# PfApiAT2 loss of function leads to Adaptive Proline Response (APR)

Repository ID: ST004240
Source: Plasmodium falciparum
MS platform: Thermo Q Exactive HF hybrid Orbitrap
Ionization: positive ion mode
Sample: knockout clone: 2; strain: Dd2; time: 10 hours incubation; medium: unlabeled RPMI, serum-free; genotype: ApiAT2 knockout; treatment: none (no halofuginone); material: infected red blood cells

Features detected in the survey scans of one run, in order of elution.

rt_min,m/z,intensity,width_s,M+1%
2.71,74.096,1.9e6,6,-
2.72,250.987,3.0e6,47,-
2.73,251.185,5.8e5,18,-
2.73,631.194,6.3e5,9,25
2.73,170.117,4.9e5,15,-
2.76,630.191,1.6e6,9,-
2.76,130.159,8.2e5,2,-
2.76,118.065,7.1e5,6,-
2.76,683.194,5.7e5,9,49
2.77,193.143,3.2e5,14,12
2.81,113.035,1.8e6,10,-
2.81,377.045,2.8e5,9,-
2.82,130.159,8.2e5,2,-
2.83,108.081,9.1e5,21,9
2.84,130.159,8.1e5,4,-
2.86,118.065,7.5e5,6,-
2.86,128.054,4.7e5,7,-
2.86,259.092,4.3e5,6,-
2.86,192.051,1.1e6,5,10
2.86,130.050,4.2e5,5,-
2.86,74.096,1.5e6,3,-
2.87,113.035,1.4e6,2,-
2.87,666.131,4.7e5,3,-
2.87,631.162,2.8e5,3,-
2.88,632.170,2.0e6,30,43
2.88,667.139,9.1e5,3,-
2.88,697.210,1.8e6,4,48
2.89,674.134,1.1e6,3,-
2.89,72.460,2.7e5,1,-
2.90,74.352,1.3e6,2,-
2.90,74.351,4.6e5,2,-
2.90,108.081,4.8e5,2,-
2.90,74.463,4.9e5,2,-
2.91,74.352,1.3e6,1,-
2.94,667.184,2.5e6,25,-
2.95,74.352,1.6e6,5,-
2.95,619.184,1.2e6,23,13
2.95,74.463,5.6e5,5,-
2.95,74.574,5.2e5,13,-
2.95,657.202,5.0e5,20,48
2.95,72.460,4.3e5,5,-
2.95,108.081,4.3e5,4,-
2.97,615.184,2.3e6,22,-
3.00,616.135,7.5e5,15,40
3.00,669.155,6.2e5,19,-
3.00,616.229,4.9e5,9,-
3.00,72.460,4.6e5,2,-
3.00,108.081,3.9e5,1,-
3.02,118.065,6.5e5,2,-
3.02,120.045,3.4e5,5,11
3.02,690.106,2.8e5,4,-
3.02,144.982,2.7e5,3,-
3.05,118.065,5.5e5,1,-
3.06,673.182,1.1e6,25,-
3.06,668.187,8.9e5,24,-
3.06,650.157,7.2e5,23,-
3.06,616.228,4.8e5,17,-
3.06,665.168,4.0e5,13,-
3.07,648.166,2.8e5,14,-
3.08,108.081,5.3e5,5,-
3.08,690.106,3.2e5,1,-
3.09,74.352,1.8e6,6,-
3.09,72.460,4.9e5,11,-
3.09,684.141,3.7e5,19,-
3.09,611.248,2.8e5,19,-
3.09,617.231,2.7e5,25,-
3.10,74.463,4.7e5,2,-
3.14,118.065,6.4e5,6,-
3.15,74.352,1.3e6,2,-
3.15,74.463,4.6e5,2,-
3.16,108.081,5.4e5,4,-
3.16,120.045,6.4e5,20,-
3.17,74.096,8.4e5,6,-
3.17,74.352,1.4e6,2,-
3.17,113.035,6.7e5,2,-
3.19,127.050,6.6e5,12,9
3.19,74.463,5.1e5,5,-
3.19,74.574,3.7e5,6,-
3.19,74.096,8.2e5,1,-
3.20,113.035,1.1e6,2,-
3.21,74.574,3.7e5,2,-
3.21,616.216,2.9e5,3,-
3.21,668.146,1.3e6,29,-
3.21,74.096,1.0e6,2,-
3.22,685.173,7.5e5,13,41
3.22,699.207,6.2e5,15,-
3.23,113.035,2.2e6,2,-
3.23,108.081,8.9e5,5,-
3.24,74.096,1.1e6,1,-
3.24,667.139,1.1e6,21,-
3.24,670.148,2.8e5,20,-
3.25,651.144,2.0e6,29,-
3.25,192.051,8.8e5,18,11
3.25,631.161,3.3e5,16,-
3.25,72.460,3.2e5,3,-
3.25,700.209,2.9e5,13,-
3.26,674.133,1.1e6,10,43
3.26,74.096,1.1e6,2,-
3.26,666.131,4.8e5,18,-
3.30,130.159,8.2e5,8,-
